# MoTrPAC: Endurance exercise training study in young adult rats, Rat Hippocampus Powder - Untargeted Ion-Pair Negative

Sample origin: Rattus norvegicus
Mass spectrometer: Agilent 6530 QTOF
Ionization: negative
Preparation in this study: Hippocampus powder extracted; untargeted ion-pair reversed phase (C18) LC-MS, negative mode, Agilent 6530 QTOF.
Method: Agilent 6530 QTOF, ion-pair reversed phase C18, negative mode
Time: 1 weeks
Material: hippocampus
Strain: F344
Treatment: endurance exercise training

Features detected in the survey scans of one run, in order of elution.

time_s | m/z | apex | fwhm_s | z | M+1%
628 | 745.023 | 1.2e3 | 10 | - | -
628 | 70.162 | 1.1e3 | 8 | - | -
629 | 1114.212 | 4.1e3 | 4 | - | -
629 | 1136.193 | 3.7e3 | 4 | - | -
629 | 1035.161 | 2.0e3 | 6 | 1 | 69
630 | 810.123 | 4.7e3 | 5 | 1 | 30
630 | 1159.168 | 1.1e3 | 3 | - | -
631 | 1172.159 | 2.2e3 | 7 | 1 | 45
631 | 695.283 | 2.2e3 | 8 | 1 | 57
631 | 693.190 | 2.1e3 | 5 | 1 | 46
631 | 854.087 | 1.9e3 | 5 | - | -
631 | 671.206 | 1.7e3 | 5 | - | -
632 | 61.989 | 3.5e3 | 10 | - | -
632 | 1194.143 | 2.1e3 | 7 | 1 | 50
632 | 731.071 | 2.0e3 | 7 | 1 | 30
632 | 743.028 | 1.7e3 | 9 | - | -
632 | 1150.178 | 1.5e3 | 6 | 1 | 53
632 | 1007.043 | 1.4e3 | 6 | - | -
632 | 985.063 | 1.4e3 | 9 | - | -
632 | 237.007 | 1.0e3 | 5 | - | -
632 | 653.236 | 1.0e3 | 5 | - | -
633 | 830.190 | 3.0e3 | 6 | 1 | 54
633 | 1013.062 | 2.7e3 | 5 | 1 | 36
633 | 654.005 | 2.4e3 | 7 | - | -
633 | 191.020 | 1.8e3 | 6 | - | -
633 | 512.114 | 1.3e3 | 7 | - | -
633 | 959.131 | 1.3e3 | 6 | - | -
633 | 1022.127 | 1.1e3 | 5 | - | -
633 | 933.059 | 1.1e3 | 7 | 1 | 85
633 | 721.294 | 1.0e3 | 4 | - | -
634 | 509.141 | 4.1e3 | 6 | 1 | 29
634 | 795.260 | 3.7e3 | 6 | 1 | 40
634 | 569.026 | 3.5e3 | 7 | 1 | 28
634 | 937.148 | 2.3e3 | 5 | 1 | 43
634 | 798.236 | 2.3e3 | 5 | 1 | 43
634 | 874.152 | 2.1e3 | 6 | - | -
634 | 1081.380 | 1.9e3 | 5 | 1 | 78
634 | 591.145 | 1.6e3 | 5 | - | -
634 | 600.065 | 1.1e3 | 6 | - | -
634 | 883.215 | 1.1e3 | 5 | - | -
635 | 515.090 | 2.2e3 | 7 | - | -
635 | 738.983 | 2.0e3 | 4 | - | -
636 | 347.147 | 1.0e3 | 7 | - | -
637 | 991.107 | 2.0e3 | 3 | - | -
639 | 622.991 | 4.8e3 | 5 | 1 | 14
639 | 707.971 | 2.9e3 | 6 | - | -
639 | 792.946 | 1.7e3 | 6 | 1 | 26
639 | 877.924 | 1.7e3 | 5 | - | -
639 | 878.078 | 1.5e3 | 7 | - | -
639 | 645.010 | 1.4e3 | 8 | - | -
639 | 963.054 | 1.3e3 | 6 | - | -
639 | 962.900 | 1.1e3 | 5 | - | -
639 | 790.124 | 1.0e3 | 7 | - | -
640 | 847.137 | 2.4e3 | 6 | 1 | 53
640 | 793.099 | 2.1e3 | 6 | - | -
640 | 771.119 | 1.9e3 | 7 | - | -
641 | 521.984 | 3.9e3 | 35 | - | -
642 | 533.173 | 1.4e3 | 8 | - | -
642 | 665.154 | 1.3e3 | 8 | - | -
643 | 1035.171 | 2.5e3 | 6 | 1 | 47
643 | 869.124 | 2.2e3 | 8 | 1 | 32
643 | 771.070 | 1.8e3 | 7 | - | -
644 | 1013.190 | 4.3e3 | 7 | 1 | 48
644 | 891.107 | 2.7e3 | 7 | 1 | 42
644 | 828.112 | 2.4e3 | 8 | 1 | 43
644 | 1057.154 | 1.5e3 | 7 | 1 | 57
644 | 976.090 | 1.3e3 | 6 | 1 | 45
644 | 910.118 | 1.0e3 | 5 | - | -
647 | 621.038 | 3.4e3 | 8 | - | -
647 | 482.962 | 1.2e3 | 10 | - | -
648 | 1127.200 | 1.3e3 | 5 | - | -
649 | 707.078 | 4.6e3 | 5 | 1 | 47
649 | 1006.165 | 4.4e3 | 5 | 1 | 43
649 | 1028.147 | 4.0e3 | 5 | 1 | 39
649 | 729.060 | 2.3e3 | 5 | - | -
649 | 342.045 | 2.3e3 | 6 | - | -
649 | 1050.129 | 1.9e3 | 5 | 1 | 49
649 | 1072.110 | 1.4e3 | 4 | - | -
649 | 240.052 | 1.2e3 | 6 | - | -
650 | 638.031 | 4.5e3 | 7 | 1 | 20
650 | 1192.091 | 4.0e3 | 6 | 1 | 58
650 | 302.052 | 3.9e3 | 6 | - | -
650 | 432.126 | 2.2e3 | 6 | - | -
650 | 419.988 | 2.0e3 | 6 | - | -
650 | 981.077 | 1.9e3 | 4 | 1 | 24
650 | 827.058 | 1.7e3 | 8 | - | -
650 | 1170.105 | 1.4e3 | 5 | 1 | 55
650 | 879.969 | 1.2e3 | 6 | - | -
650 | 882.977 | 1.1e3 | 6 | - | -
650 | 751.040 | 1.1e3 | 5 | - | -
651 | 755.074 | 2.6e3 | 7 | 1 | 32
651 | 1087.134 | 1.8e3 | 4 | 1 | 32
651 | 886.994 | 1.1e3 | 8 | - | -
652 | 893.005 | 3.5e3 | 8 | 1 | 34
652 | 914.984 | 1.5e3 | 9 | 1 | 27
653 | 766.066 | 4.2e3 | 7 | 1 | 24
653 | 776.109 | 2.3e3 | 8 | 1 | 26
653 | 587.979 | 1.7e3 | 11 | 1 | 41
653 | 1068.906 | 1.1e3 | 6 | - | -
653 | 624.904 | 1.0e3 | 5 | - | -
